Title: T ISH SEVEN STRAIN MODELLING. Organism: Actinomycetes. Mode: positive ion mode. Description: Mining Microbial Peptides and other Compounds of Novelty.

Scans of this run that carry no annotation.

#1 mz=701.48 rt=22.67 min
# ProductMz,Int.
196.56,0.085
196.59,0.090
196.64,0.315
196.69,0.078
196.72,0.096
201.93,0.153
202.02,0.577
202.10,0.158
221.32,1.000
294.23,0.066
294.26,0.108
294.29,0.444
332.00,0.189
419.22,0.128

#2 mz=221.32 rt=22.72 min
# ProductMz,Int.
60.63,0.026
73.57,0.145
82.99,0.065
87.39,0.056
128.86,0.024
140.42,0.029
155.94,0.021
182.92,0.025
196.56,0.103
196.64,0.341
196.72,0.102
202.02,0.579
202.10,0.160
221.32,1.000

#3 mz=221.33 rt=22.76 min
# ProductMz,Int.
73.57,0.051
73.58,0.114
83.00,0.053
87.39,0.080
94.95,0.025
196.55,0.101
196.63,0.312
196.71,0.100
202.01,0.568
221.33,1.000

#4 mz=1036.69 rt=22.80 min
# ProductMz,Int.
294.31,0.672
331.98,0.348
441.27,0.074
554.35,0.100
562.04,0.115
596.42,0.101
667.44,0.127
685.45,1.000
786.53,0.126
808.58,0.094
857.87,0.083
905.59,0.137
923.61,0.154
1000.67,0.107

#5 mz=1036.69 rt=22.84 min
# ProductMz,Int.
294.31,0.225
331.99,0.083
441.27,0.098
554.35,0.069
596.43,0.093
667.44,0.166
685.45,1.000
695.49,0.093
792.51,0.052
808.58,0.057
877.60,0.078
905.59,0.152
923.60,0.168
1000.68,0.060

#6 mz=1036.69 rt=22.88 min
# ProductMz,Int.
294.30,0.225
332.00,0.091
441.27,0.136
483.34,0.084
554.35,0.099
596.42,0.121
667.44,0.151
685.45,1.000
686.45,0.323
808.58,0.091
877.60,0.087
905.59,0.188
923.61,0.172
924.61,0.082

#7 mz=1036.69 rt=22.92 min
# ProductMz,Int.
294.27,0.085
294.30,0.206
332.00,0.089
441.27,0.098
554.35,0.099
596.43,0.138
667.44,0.172
685.45,1.000
686.45,0.297
695.49,0.075
905.59,0.180
906.60,0.078
923.60,0.162
924.61,0.076

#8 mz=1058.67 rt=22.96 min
# ProductMz,Int.
294.26,0.503
331.99,0.230
391.27,0.230
463.25,0.376
481.26,0.183
594.35,0.335
671.47,0.132
707.43,0.745
742.51,0.479
814.49,1.000
815.50,0.136
832.50,0.208
945.59,0.720
986.68,0.344

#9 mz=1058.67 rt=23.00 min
# ProductMz,Int.
294.26,0.675
294.30,0.234
331.98,0.263
391.26,0.223
463.25,0.433
481.26,0.186
594.35,0.497
707.43,0.798
742.51,0.459
814.49,1.000
832.51,0.234
945.58,0.763
986.69,0.333
1030.68,0.169

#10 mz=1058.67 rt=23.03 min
# ProductMz,Int.
294.29,1.000
332.00,0.371
391.27,0.172
463.25,0.189
594.34,0.167
707.43,0.320
708.43,0.278
742.50,0.174
743.51,0.199
814.49,0.387
815.49,0.478
945.59,0.163
946.59,0.382
987.69,0.210

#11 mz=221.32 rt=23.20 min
# ProductMz,Int.
73.58,0.153
83.00,0.071
87.39,0.069
196.54,0.040
196.55,0.113
196.59,0.080
196.63,0.316
196.68,0.067
196.71,0.106
201.93,0.171
202.01,0.571
202.09,0.152
221.30,0.044
221.32,1.000

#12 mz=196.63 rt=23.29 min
# ProductMz,Int.
55.33,0.531
73.58,0.514
79.91,0.089
82.99,0.215
87.39,0.228
105.77,0.091
159.83,0.079
166.87,0.088
188.93,0.067
189.49,0.093
196.55,0.318
196.63,1.000
196.72,0.347

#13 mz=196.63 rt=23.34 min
# ProductMz,Int.
55.33,0.532
64.79,0.081
73.57,0.385
73.58,0.230
82.99,0.162
87.39,0.213
87.42,0.119
138.00,0.083
183.54,0.099
196.55,0.269
196.58,0.224
196.63,1.000
196.68,0.148
196.71,0.315

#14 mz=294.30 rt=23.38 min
# ProductMz,Int.
73.57,0.136
83.00,0.064
87.39,0.059
93.76,0.027
94.92,0.028
97.43,0.027
140.50,0.027
196.55,0.101
196.63,0.308
196.71,0.100
202.01,0.554
221.33,1.000
294.28,0.469

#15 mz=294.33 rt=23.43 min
# ProductMz,Int.
83.00,0.050
87.37,0.039
87.39,0.080
196.55,0.092
196.58,0.079
196.63,0.333
196.68,0.056
196.71,0.106
201.93,0.154
202.01,0.577
202.09,0.144
221.32,1.000
294.26,0.050
294.31,0.411

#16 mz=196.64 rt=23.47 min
# ProductMz,Int.
55.33,0.490
73.56,0.516
83.00,0.185
87.37,0.096
87.39,0.206
87.42,0.086
90.80,0.090
183.54,0.099
196.56,0.298
196.59,0.169
196.64,1.000
196.66,0.161
196.69,0.153
196.72,0.331

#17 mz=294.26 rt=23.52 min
# ProductMz,Int.
71.22,0.027
73.56,0.130
83.00,0.074
87.39,0.059
167.33,0.031
183.55,0.039
196.56,0.120
196.64,0.307
196.72,0.097
202.01,0.549
221.34,1.000
245.10,0.023
289.39,0.026
294.25,0.443

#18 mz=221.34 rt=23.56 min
# ProductMz,Int.
73.57,0.142
83.00,0.058
87.40,0.069
183.55,0.034
196.51,0.033
196.56,0.100
196.59,0.088
196.64,0.314
196.69,0.064
196.72,0.102
201.93,0.152
202.02,0.583
202.10,0.140
221.33,1.000

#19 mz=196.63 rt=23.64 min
# ProductMz,Int.
55.33,0.558
69.02,0.074
73.56,0.415
73.91,0.073
82.99,0.146
87.39,0.185
98.93,0.081
106.22,0.091
140.50,0.102
143.89,0.086
196.59,0.308
196.64,1.000
196.72,0.317

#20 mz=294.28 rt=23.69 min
# ProductMz,Int.
83.00,0.056
87.39,0.091
89.88,0.035
138.00,0.030
183.48,0.030
195.80,0.029
196.55,0.101
196.63,0.319
196.72,0.098
201.93,0.148
202.01,0.571
221.32,1.000
223.40,0.028
294.27,0.410

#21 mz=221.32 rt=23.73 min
# ProductMz,Int.
73.57,0.075
73.57,0.097
73.58,0.101
82.99,0.063
87.39,0.058
196.56,0.096
196.59,0.082
196.64,0.319
196.69,0.062
196.72,0.090
201.93,0.156
202.02,0.562
202.10,0.152
221.33,1.000

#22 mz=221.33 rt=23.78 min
# ProductMz,Int.
64.60,0.025
70.06,0.028
73.58,0.143
80.05,0.026
83.00,0.060
87.40,0.056
89.93,0.028
182.92,0.025
196.56,0.104
196.64,0.323
196.72,0.081
196.79,0.030
202.01,0.582
221.33,1.000

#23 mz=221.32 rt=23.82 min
# ProductMz,Int.
73.56,0.149
73.88,0.025
82.99,0.060
87.39,0.060
102.92,0.026
182.91,0.033
183.56,0.044
196.55,0.091
196.63,0.325
196.71,0.092
201.93,0.137
202.01,0.570
202.10,0.142
221.33,1.000

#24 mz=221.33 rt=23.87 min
# ProductMz,Int.
73.57,0.064
73.57,0.131
82.99,0.073
87.39,0.080
196.56,0.098
196.59,0.084
196.64,0.334
196.68,0.048
196.72,0.111
201.93,0.172
201.99,0.052
202.01,0.567
202.10,0.144
221.34,1.000

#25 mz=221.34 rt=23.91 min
# ProductMz,Int.
54.04,0.018
73.57,0.149
83.00,0.056
87.40,0.057
113.12,0.022
137.99,0.026
140.51,0.030
152.12,0.026
183.56,0.033
196.56,0.093
196.64,0.312
196.72,0.105
202.01,0.566
221.34,1.000

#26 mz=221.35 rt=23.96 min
# ProductMz,Int.
59.98,0.023
73.57,0.144
77.18,0.026
82.99,0.062
87.39,0.065
138.90,0.023
154.94,0.027
183.56,0.032
196.56,0.092
196.64,0.319
196.72,0.100
202.01,0.549
215.16,0.024
221.35,1.000

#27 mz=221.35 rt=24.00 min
# ProductMz,Int.
73.56,0.041
73.56,0.134
73.57,0.044
82.99,0.060
87.39,0.073
196.55,0.088
196.59,0.075
196.64,0.335
196.68,0.059
196.72,0.101
201.93,0.169
202.01,0.562
202.10,0.149
221.35,1.000

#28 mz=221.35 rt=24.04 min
# ProductMz,Int.
73.57,0.174
83.00,0.070
87.40,0.065
196.56,0.115
196.59,0.081
196.64,0.331
196.69,0.049
196.72,0.098
196.74,0.049
201.93,0.153
202.01,0.575
202.10,0.156
202.18,0.038
221.36,1.000

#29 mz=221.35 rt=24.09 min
# ProductMz,Int.
73.57,0.156
83.00,0.071
87.39,0.067
89.87,0.026
125.43,0.023
168.60,0.030
183.54,0.028
188.85,0.024
196.56,0.094
196.64,0.335
196.72,0.108
201.93,0.164
202.01,0.584
221.35,1.000

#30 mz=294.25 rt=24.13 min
# ProductMz,Int.
73.56,0.163
83.00,0.054
87.40,0.071
196.56,0.088
196.59,0.094
196.62,0.046
196.64,0.325
196.69,0.061
196.72,0.081
201.93,0.146
202.01,0.576
202.10,0.146
221.35,1.000
294.25,0.488

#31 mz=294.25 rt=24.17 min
# ProductMz,Int.
73.57,0.163
83.00,0.065
87.40,0.063
140.49,0.027
183.53,0.027
196.56,0.116
196.64,0.311
196.72,0.103
202.02,0.567
221.35,1.000
294.28,0.491

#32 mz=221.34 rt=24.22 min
# ProductMz,Int.
73.57,0.115
74.09,0.023
82.99,0.068
87.39,0.080
89.69,0.028
161.96,0.029
182.92,0.029
183.53,0.038
196.56,0.095
196.63,0.328
196.71,0.105
199.85,0.026
202.01,0.571
221.33,1.000

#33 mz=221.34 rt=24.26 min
# ProductMz,Int.
73.57,0.065
73.58,0.135
83.00,0.058
87.39,0.070
87.42,0.047
196.56,0.115
196.59,0.076
196.64,0.337
196.69,0.068
196.72,0.103
201.93,0.156
202.01,0.566
202.10,0.152
221.34,1.000

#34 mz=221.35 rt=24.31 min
# ProductMz,Int.
55.25,0.026
73.58,0.157
82.99,0.065
87.39,0.061
146.27,0.025
179.68,0.026
183.52,0.030
189.23,0.026
196.55,0.109
196.63,0.328
196.71,0.109
202.01,0.569
202.10,0.140
221.34,1.000

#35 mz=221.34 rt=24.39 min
# ProductMz,Int.
73.58,0.156
83.00,0.058
87.39,0.063
196.51,0.040
196.56,0.092
196.59,0.088
196.64,0.329
196.69,0.066
196.72,0.099
201.93,0.153
202.01,0.558
202.09,0.156
221.29,0.037
221.34,1.000

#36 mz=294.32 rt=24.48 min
# ProductMz,Int.
73.58,0.152
75.87,0.029
82.99,0.058
87.39,0.068
140.97,0.023
178.57,0.024
183.45,0.032
196.64,0.330
196.72,0.110
202.01,0.575
221.35,1.000
273.15,0.026
294.32,0.480

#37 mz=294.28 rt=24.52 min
# ProductMz,Int.
73.57,0.040
73.58,0.175
82.99,0.054
87.39,0.063
196.56,0.102
196.59,0.080
196.64,0.306
196.69,0.086
196.72,0.096
201.93,0.158
202.02,0.573
202.10,0.135
221.33,1.000
294.30,0.488

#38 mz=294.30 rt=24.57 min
# ProductMz,Int.
73.57,0.057
73.57,0.159
83.00,0.073
87.39,0.070
196.56,0.089
196.59,0.082
196.64,0.301
196.72,0.100
201.93,0.170
202.01,0.556
202.09,0.163
221.33,1.000
294.26,0.064
294.29,0.487

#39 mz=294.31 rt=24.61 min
# ProductMz,Int.
73.58,0.166
83.00,0.074
87.40,0.063
196.56,0.100
196.59,0.092
196.64,0.331
196.69,0.062
196.72,0.098
201.93,0.154
202.01,0.563
202.10,0.149
221.34,1.000
294.27,0.063
294.31,0.504

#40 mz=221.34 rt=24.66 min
# ProductMz,Int.
73.58,0.143
80.87,0.022
83.00,0.050
87.39,0.056
91.87,0.029
114.87,0.025
140.47,0.028
163.87,0.026
196.55,0.094
196.63,0.327
196.71,0.079
202.01,0.556
221.34,1.000
221.66,0.029

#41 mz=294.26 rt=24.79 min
# ProductMz,Int.
73.56,0.151
82.99,0.068
87.39,0.063
196.56,0.081
196.59,0.073
196.64,0.331
196.72,0.079
196.73,0.048
201.93,0.156
202.01,0.565
202.10,0.149
221.33,1.000
294.25,0.486
294.28,0.087

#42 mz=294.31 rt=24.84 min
# ProductMz,Int.
73.57,0.149
83.00,0.080
87.39,0.041
125.49,0.025
128.94,0.025
196.56,0.087
196.64,0.315
196.72,0.097
201.93,0.161
202.01,0.568
202.10,0.149
221.34,1.000
261.12,0.030
294.30,0.485

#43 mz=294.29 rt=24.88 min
# ProductMz,Int.
70.64,0.027
73.57,0.150
83.00,0.068
87.39,0.074
97.46,0.029
101.95,0.027
183.51,0.034
196.56,0.094
196.64,0.310
196.72,0.099
202.01,0.572
202.10,0.158
221.35,1.000
294.30,0.469

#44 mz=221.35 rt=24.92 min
# ProductMz,Int.
73.57,0.172
83.00,0.066
87.37,0.033
87.39,0.068
89.90,0.029
111.75,0.033
147.67,0.035
183.07,0.027
196.51,0.033
196.56,0.087
196.64,0.323
196.72,0.097
202.01,0.573
221.35,1.000

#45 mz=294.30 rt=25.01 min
# ProductMz,Int.
73.58,0.149
82.99,0.057
87.40,0.065
89.93,0.039
111.42,0.025
116.59,0.026
172.61,0.027
196.56,0.087
196.64,0.333
196.72,0.100
202.01,0.579
221.32,1.000
234.68,0.026
294.30,0.471

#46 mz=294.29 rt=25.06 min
# ProductMz,Int.
83.00,0.060
87.39,0.061
196.56,0.103
196.59,0.074
196.64,0.324
196.72,0.113
201.93,0.155
202.02,0.561
202.10,0.159
221.31,0.060
221.34,1.000
294.25,0.160
294.28,0.437
294.33,0.084

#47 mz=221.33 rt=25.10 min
# ProductMz,Int.
73.57,0.163
82.99,0.059
87.40,0.063
196.56,0.108
196.59,0.087
196.64,0.325
196.67,0.034
196.69,0.078
196.72,0.091
201.93,0.160
202.01,0.569
202.10,0.152
221.30,0.033
221.34,1.000

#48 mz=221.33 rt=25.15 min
# ProductMz,Int.
73.57,0.103
75.39,0.024
82.99,0.062
87.40,0.077
90.91,0.024
97.86,0.022
141.35,0.031
173.24,0.026
182.79,0.032
196.56,0.102
196.64,0.334
196.72,0.090
202.01,0.564
221.33,1.000

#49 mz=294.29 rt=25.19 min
# ProductMz,Int.
82.99,0.068
87.40,0.076
196.55,0.042
196.56,0.077
196.59,0.073
196.64,0.310
196.72,0.083
201.93,0.149
202.01,0.554
202.10,0.158
221.32,1.000
294.23,0.073
294.28,0.441
294.31,0.142

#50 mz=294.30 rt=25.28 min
# ProductMz,Int.
73.57,0.166
83.00,0.037
87.39,0.065
129.23,0.026
138.86,0.022
196.56,0.103
196.64,0.330
196.72,0.105
202.01,0.541
221.33,1.000
260.92,0.023
266.85,0.026
292.68,0.025
294.28,0.479

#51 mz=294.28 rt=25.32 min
# ProductMz,Int.
82.99,0.061
87.36,0.031
87.39,0.069
183.51,0.028
196.56,0.088
196.59,0.092
196.64,0.324
196.69,0.051
196.72,0.089
201.93,0.159
202.01,0.538
202.10,0.130
221.34,1.000
294.29,0.412

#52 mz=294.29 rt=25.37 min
# ProductMz,Int.
73.57,0.162
82.99,0.090
87.40,0.052
196.56,0.093
196.59,0.088
196.64,0.303
196.69,0.071
196.72,0.094
201.93,0.175
202.01,0.577
202.10,0.168
221.27,0.036
221.32,1.000
294.29,0.480

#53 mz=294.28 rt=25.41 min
# ProductMz,Int.
70.06,0.026
74.01,0.024
75.91,0.021
82.99,0.060
87.40,0.071
179.68,0.027
183.52,0.034
196.56,0.099
196.64,0.334
196.72,0.095
202.02,0.567
221.34,1.000
277.27,0.025
294.26,0.432

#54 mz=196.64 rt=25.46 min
# ProductMz,Int.
51.27,0.083
55.33,0.552
73.57,0.560
82.99,0.178
87.40,0.221
89.73,0.092
140.47,0.108
183.44,0.094
196.56,0.280
196.64,1.000
196.72,0.241

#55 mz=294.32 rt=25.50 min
# ProductMz,Int.
73.58,0.120
82.99,0.051
87.39,0.066
138.00,0.021
140.28,0.026
180.21,0.024
183.51,0.040
196.56,0.086
196.63,0.300
196.72,0.095
202.01,0.554
221.33,1.000
273.93,0.027
294.30,0.420

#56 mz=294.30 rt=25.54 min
# ProductMz,Int.
73.57,0.152
82.99,0.061
87.39,0.078
196.56,0.094
196.59,0.073
196.64,0.332
196.68,0.051
196.72,0.101
201.93,0.167
202.01,0.559
202.10,0.148
221.33,1.000
294.27,0.480
294.32,0.056

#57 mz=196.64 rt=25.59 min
# ProductMz,Int.
55.33,0.493
73.57,0.364
73.58,0.256
82.99,0.180
87.37,0.116
87.40,0.195
87.42,0.124
183.09,0.096
196.56,0.309
196.59,0.194
196.64,1.000
196.69,0.188
196.72,0.341
196.74,0.105

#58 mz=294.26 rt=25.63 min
# ProductMz,Int.
73.57,0.106
83.00,0.065
87.40,0.075
196.56,0.096
196.59,0.073
196.64,0.309
196.69,0.079
196.72,0.088
201.93,0.145
202.02,0.568
202.10,0.145
221.33,1.000
294.19,0.045
294.28,0.373

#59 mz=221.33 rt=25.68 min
# ProductMz,Int.
73.57,0.141
73.57,0.059
82.99,0.045
87.40,0.051
183.53,0.036
196.56,0.106
196.59,0.093
196.64,0.332
196.69,0.052
196.72,0.101
201.93,0.141
202.01,0.571
202.10,0.158
221.34,1.000

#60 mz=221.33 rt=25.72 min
# ProductMz,Int.
54.92,0.025
73.56,0.126
83.00,0.068
87.40,0.069
96.95,0.025
122.72,0.027
137.83,0.021
183.54,0.042
196.56,0.096
196.64,0.317
196.72,0.098
202.02,0.576
221.34,1.000

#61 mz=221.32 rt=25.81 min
# ProductMz,Int.
56.92,0.024
73.57,0.177
74.04,0.024
82.10,0.022
82.99,0.046
87.39,0.066
91.68,0.026
104.02,0.022
139.36,0.029
196.56,0.096
196.64,0.341
196.72,0.101
202.02,0.576
221.32,1.000

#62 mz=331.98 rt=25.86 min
# ProductMz,Int.
82.99,0.055
87.40,0.063
196.56,0.101
196.59,0.073
196.64,0.325
196.72,0.096
201.93,0.149
202.02,0.569
202.10,0.162
221.34,1.000
294.27,0.086
294.30,0.476
294.37,0.052
331.97,0.185

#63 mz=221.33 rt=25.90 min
# ProductMz,Int.
73.57,0.074
73.58,0.154
83.00,0.054
87.39,0.065
87.42,0.042
196.56,0.104
196.59,0.073
196.64,0.321
196.69,0.058
196.72,0.104
201.94,0.157
202.02,0.583
202.10,0.169
221.33,1.000

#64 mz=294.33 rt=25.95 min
# ProductMz,Int.
73.58,0.152
83.00,0.047
87.40,0.070
138.89,0.024
161.03,0.024
183.56,0.043
186.85,0.023
196.56,0.106
196.64,0.322
196.72,0.084
202.02,0.593
221.34,1.000
266.99,0.030
294.30,0.474

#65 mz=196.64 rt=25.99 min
# ProductMz,Int.
55.33,0.489
73.56,0.637
83.00,0.253
87.40,0.232
87.42,0.108
175.27,0.094
196.56,0.321
196.59,0.259
196.61,0.095
196.64,1.000
196.69,0.188
196.72,0.354
196.74,0.097
196.76,0.088

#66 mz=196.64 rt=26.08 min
# ProductMz,Int.
55.33,0.497
73.58,0.401
82.99,0.153
87.37,0.136
87.39,0.205
87.42,0.115
183.54,0.091
196.51,0.090
196.54,0.127
196.56,0.345
196.59,0.219
196.64,1.000
196.69,0.095
196.72,0.302

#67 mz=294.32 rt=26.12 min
# ProductMz,Int.
73.58,0.157
83.00,0.060
87.39,0.060
183.55,0.034
196.55,0.111
196.59,0.086
196.64,0.313
196.68,0.051
196.71,0.117
201.93,0.166
202.02,0.561
202.10,0.149
221.33,1.000
294.31,0.468

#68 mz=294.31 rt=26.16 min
# ProductMz,Int.
73.57,0.086
73.57,0.105
83.00,0.065
87.40,0.059
196.56,0.101
196.59,0.076
196.64,0.334
196.72,0.105
201.93,0.161
202.02,0.577
202.10,0.146
221.34,1.000
221.36,0.052
294.29,0.377

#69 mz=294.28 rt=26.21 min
# ProductMz,Int.
73.58,0.173
83.00,0.047
87.37,0.050
87.39,0.061
196.56,0.121
196.59,0.096
196.64,0.305
196.68,0.070
196.72,0.113
201.93,0.172
202.02,0.565
202.10,0.157
221.34,1.000
294.31,0.490

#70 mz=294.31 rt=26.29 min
# ProductMz,Int.
73.58,0.165
82.99,0.051
87.39,0.067
149.28,0.026
152.59,0.026
196.56,0.094
196.64,0.315
196.72,0.097
202.02,0.570
221.31,0.042
221.34,1.000
221.39,0.037
249.77,0.027
294.31,0.476

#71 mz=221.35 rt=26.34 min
# ProductMz,Int.
73.57,0.117
73.57,0.088
83.00,0.062
87.39,0.066
196.55,0.104
196.58,0.084
196.63,0.321
196.68,0.062
196.71,0.096
201.93,0.158
202.02,0.556
202.10,0.150
221.33,0.039
221.36,1.000

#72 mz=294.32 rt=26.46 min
# ProductMz,Int.
83.00,0.042
87.37,0.043
87.39,0.060
196.51,0.055
196.55,0.099
196.59,0.098
196.63,0.317
196.68,0.057
196.71,0.113
201.93,0.165
202.01,0.562
202.10,0.158
221.35,1.000
294.30,0.443

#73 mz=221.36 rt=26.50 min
# ProductMz,Int.
63.97,0.020
73.58,0.156
75.16,0.029
83.00,0.058
87.39,0.073
133.08,0.025
137.13,0.028
138.00,0.030
183.55,0.031
196.56,0.098
196.64,0.327
196.72,0.107
202.01,0.543
221.36,1.000

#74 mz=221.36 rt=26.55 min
# ProductMz,Int.
73.58,0.146
83.00,0.051
87.39,0.056
100.00,0.022
196.55,0.116
196.63,0.329
196.71,0.094
202.01,0.589
221.36,1.000

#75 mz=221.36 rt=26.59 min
# ProductMz,Int.
73.57,0.168
83.00,0.055
87.39,0.070
196.51,0.036
196.56,0.073
196.59,0.090
196.64,0.348
196.69,0.059
196.72,0.090
201.93,0.166
202.01,0.585
202.10,0.143
221.33,0.039
221.36,1.000

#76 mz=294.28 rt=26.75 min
# ProductMz,Int.
73.57,0.102
82.99,0.066
87.39,0.062
87.42,0.038
100.47,0.025
111.85,0.025
161.94,0.025
196.55,0.093
196.63,0.324
196.71,0.098
202.01,0.578
221.35,1.000
244.68,0.025
294.26,0.356

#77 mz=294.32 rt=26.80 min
# ProductMz,Int.
73.58,0.140
78.54,0.029
83.00,0.056
87.39,0.066
140.49,0.034
157.12,0.026
196.55,0.107
196.63,0.331
196.71,0.102
196.80,0.032
202.01,0.564
202.10,0.149
221.35,1.000
294.32,0.465

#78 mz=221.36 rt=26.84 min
# ProductMz,Int.
73.57,0.056
73.57,0.139
82.99,0.059
87.39,0.074
196.55,0.124
196.58,0.080
196.63,0.319
196.65,0.046
196.68,0.060
196.71,0.106
201.93,0.136
202.01,0.576
202.10,0.148
221.36,1.000

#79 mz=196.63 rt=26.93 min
# ProductMz,Int.
55.34,0.545
73.57,0.324
73.57,0.317
73.58,0.105
83.00,0.207
87.37,0.107
87.39,0.223
89.57,0.098
183.53,0.107
196.55,0.308
196.58,0.228
196.63,1.000
196.68,0.189
196.71,0.307

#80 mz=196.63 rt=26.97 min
# ProductMz,Int.
55.34,0.466
73.58,0.473
83.00,0.209
87.39,0.186
87.41,0.151
89.91,0.106
128.21,0.090
183.31,0.094
196.53,0.086
196.55,0.270
196.58,0.202
196.63,1.000
196.68,0.174
196.71,0.377

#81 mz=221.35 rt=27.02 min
# ProductMz,Int.
73.57,0.089
73.58,0.104
82.99,0.057
87.39,0.061
196.55,0.083
196.58,0.081
196.60,0.046
196.63,0.331
196.68,0.059
196.71,0.105
201.93,0.157
202.01,0.573
202.10,0.167
221.36,1.000

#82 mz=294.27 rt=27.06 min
# ProductMz,Int.
73.57,0.178
82.99,0.068
87.39,0.058
140.20,0.027
174.52,0.025
183.46,0.030
196.55,0.101
196.63,0.314
196.71,0.117
202.01,0.559
202.10,0.141
221.34,1.000
224.75,0.025
294.27,0.479

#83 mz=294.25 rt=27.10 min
# ProductMz,Int.
83.00,0.065
87.39,0.063
183.53,0.036
196.55,0.097
196.58,0.081
196.63,0.322
196.71,0.100
201.93,0.153
202.01,0.568
202.10,0.167
221.33,1.000
294.19,0.079
294.25,0.376
294.29,0.124

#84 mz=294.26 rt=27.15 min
# ProductMz,Int.
73.57,0.129
82.99,0.050
87.39,0.084
87.42,0.034
196.53,0.035
196.55,0.097
196.58,0.064
196.63,0.344
196.71,0.101
201.93,0.172
202.01,0.561
202.10,0.141
221.33,1.000
294.26,0.450

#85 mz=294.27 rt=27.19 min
# ProductMz,Int.
73.58,0.157
82.99,0.050
87.39,0.080
132.78,0.028
183.47,0.037
196.55,0.104
196.63,0.314
196.71,0.078
201.93,0.156
202.01,0.587
208.23,0.025
221.34,1.000
238.11,0.026
294.31,0.473

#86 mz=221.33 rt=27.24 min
# ProductMz,Int.
73.57,0.162
82.99,0.060
87.37,0.049
87.39,0.064
196.55,0.107
196.58,0.083
196.63,0.334
196.68,0.063
196.71,0.095
201.93,0.165
201.99,0.070
202.01,0.573
202.10,0.159
221.33,1.000

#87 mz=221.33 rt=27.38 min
# ProductMz,Int.
69.00,0.023
72.95,0.026
73.58,0.143
82.99,0.056
87.39,0.062
135.92,0.026
140.61,0.026
170.91,0.023
182.83,0.026
196.56,0.101
196.64,0.327
196.72,0.095
202.01,0.552
221.33,1.000

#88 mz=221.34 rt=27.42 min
# ProductMz,Int.
73.57,0.151
82.99,0.048
87.39,0.073
196.50,0.031
196.55,0.090
196.58,0.064
196.60,0.042
196.63,0.327
196.68,0.050
196.71,0.112
201.93,0.155
202.01,0.567
202.09,0.147
221.35,1.000

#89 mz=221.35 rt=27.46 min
# ProductMz,Int.
73.57,0.036
73.57,0.159
82.99,0.055
87.39,0.050
87.42,0.040
196.55,0.100
196.58,0.085
196.63,0.313
196.68,0.060
196.71,0.129
201.93,0.159
202.01,0.564
202.09,0.147
221.35,1.000

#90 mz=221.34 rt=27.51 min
# ProductMz,Int.
60.04,0.027
73.56,0.141
83.00,0.044
87.39,0.068
87.41,0.037
93.56,0.026
115.84,0.024
147.68,0.029
182.84,0.023
196.55,0.104
196.63,0.318
196.71,0.097
202.01,0.549
221.34,1.000

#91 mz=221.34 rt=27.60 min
# ProductMz,Int.
58.01,0.025
73.58,0.139
82.99,0.055
87.39,0.047
89.95,0.024
96.99,0.024
109.56,0.027
183.08,0.025
183.57,0.038
196.55,0.090
196.63,0.333
196.71,0.107
202.01,0.550
221.34,1.000
